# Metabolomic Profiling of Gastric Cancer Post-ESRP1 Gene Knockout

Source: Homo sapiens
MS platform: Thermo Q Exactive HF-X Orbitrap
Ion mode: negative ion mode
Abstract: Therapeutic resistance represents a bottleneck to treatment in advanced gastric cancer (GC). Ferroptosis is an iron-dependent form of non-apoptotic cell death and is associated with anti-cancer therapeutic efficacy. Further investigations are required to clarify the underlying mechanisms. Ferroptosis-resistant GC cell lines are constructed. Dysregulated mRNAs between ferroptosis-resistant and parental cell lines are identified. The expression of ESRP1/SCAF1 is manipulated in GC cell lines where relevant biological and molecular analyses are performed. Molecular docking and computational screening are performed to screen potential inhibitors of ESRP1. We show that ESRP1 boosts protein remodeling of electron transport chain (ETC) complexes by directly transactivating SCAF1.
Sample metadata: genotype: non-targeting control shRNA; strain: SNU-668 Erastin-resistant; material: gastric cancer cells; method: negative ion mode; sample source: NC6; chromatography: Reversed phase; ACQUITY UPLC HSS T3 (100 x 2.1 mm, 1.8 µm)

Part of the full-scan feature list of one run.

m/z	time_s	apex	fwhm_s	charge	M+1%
357.221	357	2.9e5	3	-	-
274.896	357	2.9e5	39	-	-
164.963	357	4.6e5	11	-	-
415.263	357	4.6e5	3	-	-
641.210	357	4.2e5	3	-	-
89.039	357	3.5e5	47	-	-
723.154	357	2.8e5	3	-	-
315.004	358	3.7e6	2	1	22
325.033	358	2.1e6	2	1	23
329.233	358	1.6e6	5	1	28
393.020	358	1.0e6	2	-	-
295.014	358	8.8e5	2	-	-
344.020	358	6.1e5	2	-	-
428.984	358	6.0e5	3	-	-
457.005	358	5.2e5	2	-	-
395.017	358	4.9e5	2	-	-
207.066	358	4.9e5	3	-	-
371.189	358	3.9e5	5	-	-
320.739	358	2.9e5	8	-	-
121.028	358	2.4e6	3	-	-
177.091	358	2.3e6	2	-	-
369.042	358	2.0e6	3	-	-
289.069	358	1.6e6	3	-	-
456.003	358	9.0e5	2	-	-
325.148	358	8.7e5	4	1	23
483.022	358	7.6e5	2	-	-
318.999	358	7.5e5	2	-	-
382.992	358	7.5e5	2	-	-
458.001	358	6.4e5	2	-	-
430.982	358	6.0e5	2	-	-
306.059	358	5.2e5	2	-	-
335.062	358	5.2e5	2	-	-
147.081	358	4.9e5	2	-	-
229.144	358	4.5e5	4	-	-
91.006	358	3.6e5	12	-	-
267.087	358	3.2e5	2	-	-
188.034	358	3.0e5	2	-	-
155.947	358	2.8e5	15	-	-
244.809	358	2.7e5	15	-	-
283.101	358	1.8e6	3	-	-
385.917	358	1.1e6	2	-	-
341.142	358	5.4e5	6	-	-
384.989	358	4.1e5	2	-	-
182.939	358	3.9e5	10	-	-
343.212	358	3.2e5	5	-	-
185.927	359	2.3e6	15	1	15
431.170	359	8.5e5	2	-	-
184.934	359	7.5e5	13	-	-
246.806	359	5.5e5	11	-	-
327.163	359	5.0e5	7	-	-
254.838	359	4.7e5	10	-	-
160.850	359	3.8e5	5	-	-
327.217	359	3.4e5	8	-	-
164.875	359	3.0e5	22	-	-
365.209	359	2.7e5	4	-	-
208.786	359	5.8e5	16	-	-
306.762	359	3.0e5	14	-	-
325.201	360	2.8e5	6	-	-
156.066	360	2.8e5	8	-	-
248.080	360	2.8e5	15	-	-
374.245	360	1.9e6	2	1	26
361.103	360	1.2e6	2	1	19
410.221	360	1.0e6	3	-	-
170.870	360	9.3e5	25	-	-
204.791	360	8.2e5	15	-	-
159.878	360	8.0e5	15	-	-
185.081	360	7.2e5	3	-	-
1019.298	360	6.7e5	4	1	54
173.118	360	6.1e5	7	-	-
163.956	360	4.7e5	9	-	-
221.851	360	4.6e5	8	-	-
223.848	360	4.5e5	8	-	-
211.060	360	3.4e5	2	-	-
339.163	361	3.3e6	5	1	22
206.789	361	1.3e6	20	-	-
420.250	361	6.8e5	2	-	-
244.137	361	6.3e5	3	-	-
213.950	361	5.4e5	13	-	-
197.816	361	3.7e5	7	-	-
128.877	361	3.3e5	16	-	-
412.218	361	3.1e5	3	-	-
214.879	361	2.7e5	19	-	-
341.179	361	1.6e6	8	1	27
297.116	361	1.5e6	3	1	21
355.158	361	1.0e6	8	1	20
139.006	361	7.7e5	5	-	-
185.865	361	6.2e5	11	-	-
226.816	361	4.9e5	6	-	-
188.861	361	2.7e5	3	-	-
576.035	362	6.4e5	2	-	-
75.008	362	4.0e5	27	-	-
574.037	362	8.7e5	2	-	-
538.060	362	4.0e5	2	-	-
459.202	362	3.2e5	3	-	-
458.650	362	2.8e5	21	-	-
333.207	363	2.8e5	8	-	-
315.136	363	2.8e5	2	-	-
209.937	363	1.3e6	14	-	-
293.176	363	6.7e5	3	-	-
283.110	363	3.5e5	3	-	-
386.715	363	2.7e5	5	-	-
324.762	363	2.7e5	5	-	-
96.921	363	3.3e6	11	-	-
210.002	363	1.5e6	11	-	-
236.105	363	4.3e5	2	-	-
209.969	363	3.1e5	7	-	-
355.195	364	2.1e6	6	1	23
369.173	364	1.1e6	9	-	-
187.133	364	3.5e5	5	-	-
164.797	364	3.0e5	13	-	-
343.212	364	3.0e5	4	-	-
269.131	364	3.0e6	4	1	17
446.275	364	1.3e6	2	-	-
191.854	364	8.8e5	24	-	-
543.196	364	6.8e5	3	-	-
479.292	364	6.7e5	3	-	-
823.618	364	6.0e5	2	-	-
496.283	364	5.4e5	2	-	-
545.193	364	3.9e5	3	-	-
554.241	364	3.4e5	4	-	-
212.943	364	3.1e5	15	-	-
144.066	364	3.0e5	46	-	-
311.132	365	1.6e6	3	1	19
527.222	365	1.3e6	3	-	-
485.237	365	1.1e6	3	-	-
529.219	365	9.4e5	3	1	29
410.298	365	8.6e5	3	-	-
160.805	365	7.7e5	6	-	-
573.180	365	7.7e5	4	-	-
141.867	365	7.6e5	23	-	-
162.801	365	7.5e5	15	-	-
585.181	365	6.6e5	4	-	-
587.178	365	6.1e5	2	-	-
474.300	365	6.1e5	3	-	-
315.254	365	5.9e5	7	-	-
371.189	365	5.5e5	8	-	-
505.225	365	5.1e5	3	-	-
603.152	365	4.6e5	2	-	-
197.818	365	4.6e5	9	-	-
487.235	365	4.4e5	2	-	-
195.799	365	4.7e5	8	-	-
159.844	365	4.5e5	10	-	-
201.925	365	4.3e5	7	-	-
370.177	365	3.0e5	14	-	-
878.520	365	2.7e5	13	-	-
209.933	366	3.6e5	3	-	-
228.813	366	3.2e5	19	-	-
162.830	366	3.8e5	3	-	-
311.223	366	3.2e5	3	-	-
357.174	366	3.0e5	11	-	-
327.127	366	3.0e5	4	-	-
388.155	366	4.8e5	2	-	-
203.922	366	3.5e5	9	-	-
173.081	366	3.0e5	9	-	-
372.148	366	2.7e5	2	-	-
104.953	367	2.2e6	18	-	-
195.758	367	1.0e6	3	-	-
143.864	367	5.1e5	20	-	-
206.839	367	2.9e5	10	-	-
160.834	367	2.9e5	4	-	-
880.520	367	2.7e5	6	-	-
822.564	367	1.3e6	15	-	-
742.538	367	6.2e5	12	-	-
255.233	368	2.1e6	3	1	20
325.148	368	1.4e6	3	1	15
197.754	368	1.3e6	5	-	-
197.818	368	7.5e5	5	-	-
437.322	368	5.0e5	3	-	-
215.165	368	4.8e5	5	-	-
473.299	368	4.0e5	4	-	-
178.833	368	2.7e5	5	-	-
277.144	368	7.9e5	3	-	-
233.154	368	7.2e5	4	-	-
281.248	368	6.9e5	4	-	-
847.581	368	5.7e5	13	-	-
852.504	368	5.3e5	10	-	-
460.647	368	3.6e5	18	-	-
375.184	368	3.3e5	2	-	-
358.707	368	2.8e5	5	-	-
132.922	369	2.2e6	3	-	-
821.565	369	1.9e6	19	-	-
744.554	369	1.3e6	12	-	-
770.570	369	6.0e5	9	1	48
380.220	369	3.9e5	3	-	-
788.500	369	3.7e5	14	-	-
330.753	369	2.8e5	5	-	-
498.262	369	1.2e6	2	1	27
386.164	369	8.4e5	4	1	23
766.515	369	3.8e5	6	-	-
323.106	369	3.8e5	4	-	-
576.285	369	3.3e5	2	-	-
140.872	369	3.3e5	8	-	-
100.932	370	2.9e6	4	-	-
823.565	370	6.0e5	14	-	-
853.508	370	3.2e5	11	-	-
762.484	370	2.7e5	7	-	-
804.575	370	2.8e6	16	1	51
820.562	370	2.5e6	17	-	-
830.591	370	1.4e6	18	1	60
199.855	370	7.0e5	34	-	-
745.556	370	6.5e5	18	1	41
854.503	370	3.9e5	16	-	-
716.523	370	3.8e5	18	-	-
879.523	370	3.7e5	14	-	-
789.502	370	3.2e5	9	-	-
402.159	370	3.1e5	3	-	-
401.183	370	2.8e5	4	-	-
139.006	370	1.0e6	8	-	-
295.228	370	9.5e5	4	1	19
203.844	370	9.0e5	15	-	-
211.830	370	5.1e5	18	-	-
355.111	370	4.4e5	2	-	-
163.846	370	4.2e5	19	-	-
752.535	370	4.1e5	16	-	-
743.541	370	3.2e5	12	-	-
474.261	370	3.1e5	3	-	-
848.585	370	3.0e5	13	-	-
398.265	371	1.6e6	3	-	-
159.859	371	1.2e6	20	-	-
122.893	371	9.3e5	16	-	-
221.154	371	8.7e5	2	-	-
173.842	371	5.9e5	12	-	-
161.849	371	4.6e5	16	-	-
92.943	371	4.4e5	43	-	-
616.981	371	3.4e5	3	-	-
552.285	371	2.9e5	3	-	-
418.663	371	2.7e5	8	-	-
524.277	371	2.9e6	3	1	29
400.179	371	1.1e6	6	-	-
762.565	371	3.7e5	8	-	-
582.236	371	3.0e5	2	-	-
568.267	371	2.7e5	4	-	-
384.718	371	2.7e5	7	-	-
195.860	372	1.2e6	35	-	-
814.515	372	6.3e5	6	1	57
832.598	372	3.5e5	14	-	-
148.043	372	2.8e5	5	-	-
197.860	372	1.4e6	22	-	-
309.174	372	1.1e6	4	-	-
569.272	372	9.2e5	5	1	40
253.217	372	6.3e5	5	-	-
91.019	372	5.9e5	20	-	-
494.252	372	5.6e5	4	-	-
512.298	372	4.6e5	3	-	-
199.794	372	4.5e5	6	-	-
602.301	372	3.3e5	4	-	-
824.543	372	3.2e5	7	-	-
389.200	372	3.2e5	6	-	-
404.686	372	3.0e5	8	-	-
450.262	373	3.4e6	3	1	24
558.236	373	8.2e5	3	-	-
578.301	373	6.9e5	3	-	-
353.200	373	6.8e5	3	-	-
125.872	373	6.8e5	11	-	-
303.233	373	6.3e5	4	-	-
250.145	373	5.2e5	3	-	-
313.238	373	4.6e5	20	-	-
286.184	373	4.6e5	3	-	-
508.220	373	4.0e5	2	-	-
124.890	373	3.5e5	12	-	-
677.246	373	3.2e5	3	-	-
145.050	373	3.1e5	20	-	-
538.314	373	2.7e6	3	1	24
195.862	373	1.1e6	10	-	-
195.800	373	7.8e5	23	-	-
199.858	373	7.0e5	6	-	-
323.168	373	6.0e5	5	-	-
588.330	373	5.4e5	3	-	-
402.689	373	3.6e5	23	-	-
221.902	373	2.9e5	7	-	-
302.746	373	2.9e5	17	-	-
170.847	373	2.9e5	10	-	-
260.767	373	2.8e5	11	-	-
327.163	374	2.3e6	5	1	19
526.293	374	2.1e6	4	1	31
595.287	374	1.2e6	4	1	26
520.267	374	8.1e5	3	-	-
481.256	374	7.5e5	4	-	-
279.233	374	7.3e5	4	-	-
753.539	374	3.1e5	6	-	-
585.254	374	3.1e5	2	-	-
555.272	374	3.0e5	3	-	-
369.127	374	1.6e6	4	1	21
360.221	374	1.1e6	4	-	-
581.320	374	7.9e5	4	-	-
408.251	374	6.2e5	2	-	-
357.174	374	3.3e5	4	-	-
534.236	374	3.2e5	4	-	-
476.621	374	2.9e5	8	-	-
554.301	375	3.9e6	4	1	40
108.901	375	3.7e6	13	-	-
504.309	375	2.7e6	4	1	34
564.330	375	2.2e6	4	1	28
200.805	375	1.7e6	35	-	-
195.758	375	1.1e6	13	-	-
239.760	375	6.5e5	33	-	-
410.236	375	5.9e5	5	-	-
396.146	375	5.8e5	4	-	-
174.886	375	5.3e5	11	-	-
224.826	375	3.6e5	20	-	-
193.879	375	3.1e5	10	-	-
220.871	375	3.0e5	3	-	-
80.987	375	2.9e5	32	-	-
199.815	375	5.1e5	4	-	-
283.191	375	3.5e5	3	-	-
884.537	375	3.3e5	8	-	-
612.259	375	3.1e5	3	-	-
502.293	376	1.7e6	3	1	38
621.304	376	1.2e6	5	1	40
386.237	376	1.1e6	4	1	34
546.282	376	5.2e5	7	1	41
386.715	376	3.0e5	14	-	-
590.345	376	2.8e5	3	-	-
343.174	376	2.7e5	3	-	-
99.925	376	3.8e6	9	-	-
507.271	376	1.3e6	4	1	26
243.196	376	1.0e6	3	-	-
434.267	376	8.1e5	2	-	-
374.247	376	6.6e5	2	-	-
360.704	376	3.1e5	8	-	-
293.179	377	3.1e6	4	1	16
299.259	377	1.5e6	4	1	22
463.293	377	1.3e6	3	-	-
216.933	377	7.0e5	9	-	-
399.116	377	4.2e5	4	-	-
464.277	377	4.1e5	4	-	-
319.817	377	4.0e5	12	-	-
122.024	377	2.8e5	8	-	-
183.012	377	6.0e5	14	-	-
528.308	377	5.5e5	8	-	-
542.301	377	4.5e5	3	-	-
492.308	377	4.1e5	2	-	-
441.101	377	3.6e5	5	-	-
750.544	377	3.5e5	5	-	-
770.530	377	3.4e5	14	-	-
383.142	378	3.3e6	4	1	20
709.504	378	1.6e6	5	-	-
719.534	378	1.0e6	5	-	-
422.267	378	1.0e6	3	-	-
337.184	378	9.0e5	5	-	-
460.283	378	5.8e5	4	-	-
118.925	378	4.7e5	14	-	-
552.330	378	4.4e5	3	-	-
297.207	378	3.7e5	3	-	-
833.518	378	3.6e5	9	-	-
452.277	378	3.9e6	3	1	24
410.161	378	1.5e6	4	1	23
269.212	378	7.1e5	6	-	-
393.171	378	6.4e5	4	-	-
319.227	378	5.5e5	5	-	-
510.236	378	4.4e5	2	-	-
386.027	378	3.4e5	3	-	-
388.024	378	3.4e5	2	-	-
522.282	379	2.6e6	4	1	33
117.928	379	1.9e6	11	-	-
536.251	379	1.5e6	3	1	30
197.754	379	1.4e6	14	-	-
179.891	379	9.9e5	2	-	-
659.512	379	8.4e5	5	1	46
197.818	379	6.7e5	5	-	-
711.503	379	6.6e5	4	1	37
255.233	379	5.4e5	7	-	-
173.925	379	5.1e5	6	-	-
199.815	379	4.1e5	2	-	-
321.814	379	4.1e5	10	-	-
841.533	379	3.7e5	8	-	-
85.003	379	3.6e5	5	-	-
117.018	379	2.9e5	17	-	-
257.212	379	2.0e6	3	1	13
281.248	379	1.7e6	6	1	21
710.508	379	8.0e5	5	-	-
295.227	379	7.7e5	4	-	-
563.271	379	6.6e5	2	-	-
778.558	379	6.1e5	11	-	-
301.217	379	4.8e5	2	-	-
883.533	379	4.2e5	27	-	-
840.530	379	4.1e5	10	-	-
313.791	379	3.9e5	14	-	-
356.226	379	3.6e5	2	-	-
718.538	379	3.1e5	4	-	-
736.523	380	6.9e5	8	1	36
735.520	380	6.0e5	8	-	-
768.530	380	5.9e5	13	1	69
720.538	380	4.7e5	5	-	-
715.510	380	4.4e5	4	-	-
822.458	380	4.3e5	5	-	-
688.491	380	3.9e5	8	-	-
155.829	380	2.7e5	2	-	-
774.529	380	2.3e6	7	1	46
748.513	380	1.1e6	5	-	-
362.237	380	9.0e5	4	-	-
407.187	380	6.1e5	5	-	-
483.272	380	5.7e5	6	-	-
337.205	380	4.9e5	3	-	-
342.264	380	3.6e5	2	-	-
164.897	380	3.6e5	12	-	-
435.251	380	3.2e5	6	-	-
119.922	380	2.9e5	19	-	-
764.499	381	2.9e6	8	1	73
134.864	381	2.0e6	5	-	-
